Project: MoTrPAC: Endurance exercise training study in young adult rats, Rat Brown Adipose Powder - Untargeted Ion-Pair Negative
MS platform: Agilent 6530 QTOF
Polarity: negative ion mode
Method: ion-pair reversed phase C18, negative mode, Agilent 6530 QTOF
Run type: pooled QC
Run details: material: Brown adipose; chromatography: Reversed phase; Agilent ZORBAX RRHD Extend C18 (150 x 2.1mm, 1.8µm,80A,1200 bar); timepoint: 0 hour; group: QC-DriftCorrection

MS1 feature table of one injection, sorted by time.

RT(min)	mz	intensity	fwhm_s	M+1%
9.43	691.052	8.2e3	8	30
9.43	707.017	6.4e3	8	-
9.43	798.011	4.5e3	9	23
9.43	704.043	3.3e3	8	-
9.43	710.059	3.1e3	7	27
9.43	644.030	2.6e3	8	-
9.45	861.074	7.2e3	9	-
9.45	1142.118	4.2e3	5	49
9.45	1164.103	2.8e3	5	-
9.45	726.031	2.5e3	9	-
9.45	975.119	1.9e3	8	58
9.46	614.131	3.4e3	6	-
9.46	882.988	2.1e3	8	-
9.48	174.041	6.6e3	5	-
9.48	386.034	5.1e3	6	26
9.48	524.112	3.7e3	7	-
9.48	259.019	2.7e3	7	-
9.50	782.144	4.4e3	7	35
9.50	633.127	4.0e3	12	26
9.50	663.087	3.2e3	5	39
9.51	698.123	5.5e3	7	30
9.51	130.945	2.0e3	23	-
9.55	673.052	6.1e3	5	25
9.55	695.034	3.5e3	5	24
9.55	610.056	3.2e3	6	-
9.55	821.092	2.7e3	6	37
9.55	514.325	2.2e3	6	50
9.55	799.112	1.9e3	6	-
9.56	217.003	2.5e3	10	-
9.58	467.092	6.7e3	6	34
9.58	640.067	3.2e3	7	24
9.58	124.985	3.1e3	23	-
9.60	1051.945	4.8e3	4	49
9.60	703.061	2.6e3	6	-
9.60	161.914	1.9e3	24	-
9.61	749.190	4.2e3	6	39
9.65	750.001	7.3e3	7	32
9.65	791.081	7.0e3	7	30
9.65	834.979	3.8e3	6	19
9.65	662.049	3.4e3	6	-
9.65	576.074	2.3e3	6	37
9.65	743.984	2.0e3	9	-
9.66	682.128	8.5e3	12	25
9.66	1183.081	5.4e3	6	44
9.66	659.008	4.8e3	7	21
9.66	1155.084	3.6e3	5	-
9.66	382.100	3.4e3	5	-
9.66	1177.066	2.9e3	5	37
9.66	656.032	2.8e3	5	-
9.66	813.063	2.8e3	7	32
9.66	905.127	2.3e3	7	60
9.66	834.086	2.0e3	5	-
9.68	788.067	7.7e3	6	27
9.68	687.050	3.7e3	7	27
9.68	810.049	3.5e3	4	47
9.68	135.030	2.8e3	6	-
9.70	1023.069	8.3e3	5	40
9.70	1045.051	3.6e3	5	-
9.70	326.193	2.8e3	18	-
9.70	207.015	2.7e3	6	-
9.71	962.066	4.2e3	4	30
9.71	526.994	4.1e3	6	12
9.71	160.044	3.8e3	5	-
9.71	885.041	2.1e3	4	-
9.73	678.096	3.2e3	5	24
9.73	487.973	2.9e3	6	-
9.73	115.004	2.7e3	5	-
9.73	245.022	2.5e3	5	-
9.73	548.977	2.3e3	6	-
9.73	463.998	2.1e3	6	-
9.75	504.078	2.2e3	5	-
9.76	59.015	5.2e3	10	-
9.76	137.038	3.2e3	5	-
9.76	184.986	3.2e3	5	-
9.76	369.276	2.9e3	9	32
9.76	849.026	2.1e3	4	-
9.78	827.047	9.6e3	4	26
9.78	195.993	4.5e3	4	-
9.78	928.061	4.0e3	4	38
9.78	953.104	3.0e3	4	33
9.78	765.054	2.7e3	4	-
9.78	1185.088	2.7e3	5	-
9.78	119.036	2.0e3	6	-
9.81	216.911	3.9e3	5	-
9.81	1177.901	3.7e3	4	-
9.81	1079.936	2.9e3	4	32
9.81	692.029	2.7e3	4	-
9.81	709.114	2.5e3	8	-
9.81	575.007	2.4e3	4	-
9.81	790.001	2.2e3	3	-
9.81	456.811	2.0e3	4	-
9.83	670.049	7.6e3	4	12
9.83	336.860	4.1e3	4	-
9.85	1001.983	6.5e3	4	32
9.85	860.054	2.5e3	4	-
9.85	1121.935	2.2e3	4	-
9.85	1099.952	2.2e3	4	-
9.86	904.017	5.9e3	4	38
9.86	760.070	3.8e3	6	46
9.86	800.033	2.9e3	4	29
9.86	973.121	2.6e3	5	-
9.88	696.144	6.3e3	15	39
9.88	662.103	6.0e3	6	20
9.88	806.049	5.9e3	5	28
9.88	1124.063	4.4e3	3	-
9.88	540.054	3.8e3	7	18
9.88	725.097	2.4e3	5	-
9.88	436.957	2.4e3	4	-
9.88	749.094	2.0e3	5	-
9.90	545.973	6.9e3	6	19
9.90	1189.112	6.7e3	4	45
9.90	1026.096	5.8e3	5	42
9.90	771.078	3.4e3	6	-
9.91	1135.110	6.2e3	5	36
9.91	973.003	5.5e3	6	38
9.91	1089.131	4.3e3	5	30
9.91	951.020	3.7e3	5	-
9.91	1169.097	3.1e3	8	52
9.91	1129.096	2.9e3	5	43
9.91	772.044	2.2e3	5	-
9.93	1193.048	8.9e3	5	39
9.93	788.001	7.7e3	6	23
9.93	441.042	4.8e3	6	-
9.93	868.071	4.1e3	6	-
9.93	969.100	3.9e3	6	44
9.93	594.062	3.7e3	7	21
9.93	994.983	2.8e3	6	33
9.93	809.983	2.5e3	6	-
9.95	1021.092	8.2e3	6	32
9.95	891.003	5.0e3	6	32
9.95	905.963	4.4e3	5	31
9.95	526.966	3.6e3	9	-
9.95	530.007	3.6e3	9	-
9.95	525.950	3.1e3	7	-
9.95	1086.266	2.2e3	5	53
9.96	532.982	9.5e3	9	-
9.96	918.997	5.4e3	6	26
9.96	657.058	4.6e3	7	22
9.96	980.932	4.2e3	6	30
9.96	977.934	2.9e3	6	88
9.96	773.085	2.8e3	8	40
9.96	974.940	2.2e3	6	-
9.96	1043.072	2.0e3	7	47
9.98	780.034	6.2e3	6	19
9.98	553.902	4.1e3	6	-
9.98	637.058	3.3e3	8	-
9.98	802.015	2.6e3	4	-
9.98	550.904	2.5e3	6	-
9.98	869.052	2.1e3	7	47
9.98	912.985	2.0e3	8	-
10.00	353.005	3.9e3	7	-
10.00	617.959	3.6e3	9	24
10.00	673.971	2.4e3	8	28
10.01	640.031	8.1e3	6	17
10.01	662.014	3.5e3	5	-
10.01	275.997	2.4e3	6	-
10.01	683.997	2.1e3	5	-
10.03	405.028	3.6e3	5	-
10.03	298.070	2.3e3	6	-
10.05	805.146	5.5e3	7	54
10.06	1089.187	9.4e3	6	43
10.06	1111.167	5.1e3	7	63
10.06	389.080	2.7e3	5	-
10.06	1133.150	2.3e3	7	49
10.08	706.121	5.4e3	7	37
10.08	246.017	3.5e3	7	-
10.10	720.144	2.1e3	10	40
10.11	493.106	9.7e3	6	24
10.11	611.145	6.2e3	34	-
10.11	916.213	3.8e3	7	38
10.11	791.097	2.5e3	5	-
10.13	803.839	2.9e3	12	-
10.13	605.134	2.3e3	6	-
10.13	443.125	2.3e3	6	-
10.15	326.193	2.9e3	31	-
10.20	399.100	5.9e3	6	-
10.20	964.228	3.0e3	6	49
10.20	644.145	2.9e3	5	-
10.20	612.148	1.9e3	27	-
10.21	455.098	8.7e3	6	22
10.21	124.984	5.1e3	24	-
10.21	540.075	2.2e3	7	-
10.23	338.990	2.9e3	8	-
10.23	467.182	2.7e3	6	26
10.28	231.944	2.3e3	10	-
10.30	422.087	3.4e3	6	-
10.33	225.926	3.2e3	16	-
10.35	571.854	2.7e3	15	-
10.35	443.251	1.9e3	7	-
10.36	280.159	2.4e3	15	-
10.40	345.135	6.9e3	5	-
10.40	289.069	2.5e3	5	-
10.41	388.062	6.0e3	5	-
10.41	432.026	2.1e3	4	-
10.43	403.008	5.4e3	5	-
10.43	410.043	5.2e3	6	-
10.43	832.061	3.4e3	5	39
10.43	629.156	2.8e3	5	-
10.43	495.022	2.7e3	5	28
10.45	517.002	2.2e3	5	-
10.48	493.107	2.2e3	6	-
10.53	462.066	4.9e3	5	15
10.53	571.853	2.7e3	9	-
10.53	484.049	2.4e3	6	-
10.53	172.991	1.9e3	5	-
10.55	512.116	4.0e3	6	-
10.55	896.093	4.0e3	6	34
10.55	628.934	3.0e3	10	-
10.55	1081.382	2.6e3	4	56
10.55	795.259	2.6e3	4	45
10.55	611.904	1.9e3	8	-
10.56	515.089	9.5e3	6	25
10.56	798.235	5.9e3	5	45
10.56	600.067	5.9e3	6	24
10.56	874.111	4.2e3	6	43
10.56	509.140	3.3e3	6	-
10.56	685.044	3.0e3	6	-
10.56	543.966	2.9e3	25	23
10.56	401.898	2.8e3	10	-
10.56	883.211	2.7e3	6	-
10.56	130.945	2.6e3	8	-
10.56	486.876	2.6e3	9	-
10.56	443.065	2.5e3	5	-
10.56	481.977	2.4e3	19	-
10.56	1003.053	2.4e3	5	28
10.56	594.050	2.2e3	6	-
10.58	719.907	5.8e3	10	19
10.58	634.930	5.4e3	9	18
10.58	804.884	3.6e3	9	23
10.58	316.921	2.7e3	9	-
10.58	1034.967	2.3e3	18	-
10.58	889.862	2.0e3	8	-
10.58	549.953	2.0e3	13	-
10.60	697.924	2.5e3	10	-
10.60	465.107	2.3e3	5	-
10.60	589.921	2.1e3	9	-
10.60	1078.930	2.1e3	8	38
10.61	347.149	5.8e3	5	-
10.61	1056.949	2.1e3	12	40
10.63	792.946	6.8e3	6	24
10.63	1173.951	4.2e3	5	-
10.63	877.925	4.0e3	5	-
10.63	962.902	2.1e3	6	-
10.63	720.963	2.1e3	5	-
10.63	507.993	2.0e3	23	-
10.63	1050.027	1.9e3	5	-
10.65	1129.987	9.8e3	6	33
10.65	1151.967	6.6e3	6	36
10.65	679.970	3.2e3	5	23
10.65	701.951	3.2e3	6	-
10.65	1123.996	2.6e3	6	41
10.65	1167.955	2.4e3	5	-
10.65	1145.973	2.4e3	6	-
10.65	1106.961	2.4e3	5	-
10.65	786.928	2.3e3	6	-
10.65	1062.996	2.2e3	5	-
10.66	771.119	6.9e3	5	27
10.66	793.101	5.3e3	5	30
10.66	832.102	3.2e3	7	35
10.66	1193.134	1.9e3	8	-
10.68	708.125	9.3e3	5	29
10.68	878.079	2.4e3	5	-
10.73	1035.173	5.4e3	7	48
10.73	828.113	3.4e3	7	47
10.73	885.091	3.2e3	6	36
10.73	593.020	3.2e3	6	29
10.73	1057.155	2.2e3	6	49
10.73	506.088	2.0e3	5	-
10.75	884.077	2.1e3	4	-
10.76	976.087	6.0e3	7	30
10.78	621.038	5.4e3	4	-
10.88	1011.939	2.8e3	4	-
10.88	776.109	2.4e3	5	43
10.88	613.950	2.1e3	5	-
10.90	766.066	7.2e3	4	28
10.90	1100.910	2.7e3	4	-
10.91	628.913	3.8e3	15	-
10.91	989.957	3.3e3	11	-
10.91	713.169	2.4e3	5	43
10.93	1072.913	8.7e3	10	30
10.93	1090.887	2.4e3	15	41
10.94	1068.904	9.0e3	9	34
10.94	624.905	3.4e3	17	-
10.94	587.979	2.3e3	9	-
10.96	561.908	5.6e3	10	19
10.96	1042.949	3.3e3	7	68
10.96	1028.004	3.2e3	7	-
10.96	1035.470	3.0e3	8	-
10.96	1028.982	2.9e3	11	29
10.96	625.939	2.8e3	16	-
10.96	789.450	2.3e3	6	-
10.98	621.921	5.9e3	10	-
10.98	771.948	3.9e3	6	-
10.98	1159.043	3.2e3	6	37
10.98	1063.902	3.1e3	8	-
10.98	524.964	2.5e3	6	-
10.98	623.924	2.1e3	14	-
10.98	1045.957	2.1e3	9	36
10.99	521.007	5.4e3	10	-
11.01	835.041	6.0e3	6	-
11.01	576.911	2.1e3	12	-
11.03	739.203	4.4e3	16	45
11.04	1087.878	5.7e3	9	39
11.04	748.116	4.3e3	6	27
11.04	549.953	3.5e3	17	24
11.04	618.922	2.6e3	11	-
11.06	1078.930	8.6e3	9	32
11.06	1109.858	2.2e3	8	53
11.08	621.898	9.6e3	8	24
11.08	1100.912	5.1e3	6	26
11.08	462.191	4.8e3	12	30
11.08	426.023	4.4e3	25	-
11.09	634.930	7.2e3	13	-
11.09	719.907	6.2e3	13	13
11.09	1122.892	3.6e3	8	29
11.11	804.885	3.6e3	12	-
11.11	643.879	3.5e3	10	-
11.11	824.179	2.3e3	16	41
11.13	697.924	2.6e3	11	-
11.13	772.178	2.2e3	5	36
11.14	889.862	2.4e3	12	21
11.18	749.925	6.7e3	10	33
11.18	749.247	3.1e3	5	21
11.18	974.839	2.2e3	11	32
11.19	187.007	3.6e3	4	-
11.21	161.914	5.8e3	9	-
11.21	194.989	5.5e3	8	-
11.21	99.926	3.7e3	6	-
11.21	590.962	3.5e3	7	17
11.21	379.297	2.1e3	6	-
11.23	800.144	9.6e3	6	36
11.23	100.934	6.2e3	10	-
11.23	126.988	3.3e3	9	-
11.23	116.928	3.2e3	9	-
11.23	241.011	3.0e3	8	-
11.23	792.175	2.9e3	7	39
11.23	822.128	2.7e3	5	-
11.23	128.950	2.5e3	9	-
11.23	486.877	2.3e3	9	-
11.23	459.194	2.2e3	7	-
11.24	115.921	6.9e3	11	-
11.24	951.134	6.2e3	6	57
11.24	401.898	3.1e3	11	-
11.24	571.855	2.4e3	9	-
11.24	125.984	2.3e3	6	-
11.24	945.133	2.3e3	6	40
11.24	112.986	2.0e3	10	-
11.26	1146.069	5.5e3	11	61
11.26	395.149	4.5e3	12	-
11.26	1042.222	4.1e3	6	40
11.26	62.988	3.1e3	16	-
11.28	1159.102	6.2e3	9	46
11.28	561.541	4.5e3	9	40
11.28	162.983	2.0e3	8	-
11.29	1097.633	6.8e3	5	90
11.29	63.993	4.9e3	9	-
11.29	226.994	3.7e3	12	-
11.31	546.076	6.5e3	7	44
11.31	1127.095	5.7e3	8	40
11.31	226.996	3.1e3	10	-
11.31	1108.623	3.1e3	5	142
11.31	207.011	2.2e3	7	-
11.33	1104.148	4.7e3	6	103
11.33	1131.103	3.0e3	7	67
11.33	1115.637	2.7e3	7	37
11.34	59.014	8.7e3	8	-
11.34	62.991	2.1e3	14	-
11.38	1014.150	5.9e3	7	44
11.38	940.619	5.4e3	6	77
11.38	951.611	2.8e3	5	64
11.38	814.086	2.0e3	5	-
11.39	852.139	7.7e3	6	30
11.39	1182.633	4.7e3	4	87
11.39	999.316	4.1e3	8	52
11.39	1193.621	3.3e3	6	88
11.39	1172.146	2.9e3	3	-
11.39	867.045	2.6e3	6	-
11.39	382.550	2.5e3	5	-
11.39	886.060	2.1e3	7	-
11.39	889.028	2.0e3	7	-
11.41	798.094	2.0e3	7	-
11.43	1149.978	4.0e3	5	41
11.43	1106.275	2.1e3	4	-
11.44	1064.999	6.3e3	6	33
11.46	339.301	2.6e3	8	38
11.48	399.322	6.0e3	7	27
11.48	402.297	4.8e3	9	24
11.48	131.945	3.0e3	19	-
11.48	549.168	3.0e3	5	-
11.48	719.907	2.0e3	40	-
11.49	937.058	7.6e3	6	34
11.49	852.092	6.8e3	6	36
11.49	915.075	6.6e3	6	36
11.49	1022.035	5.0e3	5	27
11.49	1107.013	3.5e3	6	29
11.51	432.180	3.4e3	5	30
11.51	1191.994	2.0e3	6	47
11.53	1055.348	3.2e3	6	51
11.53	369.240	2.1e3	6	22
11.54	366.265	8.7e3	7	22
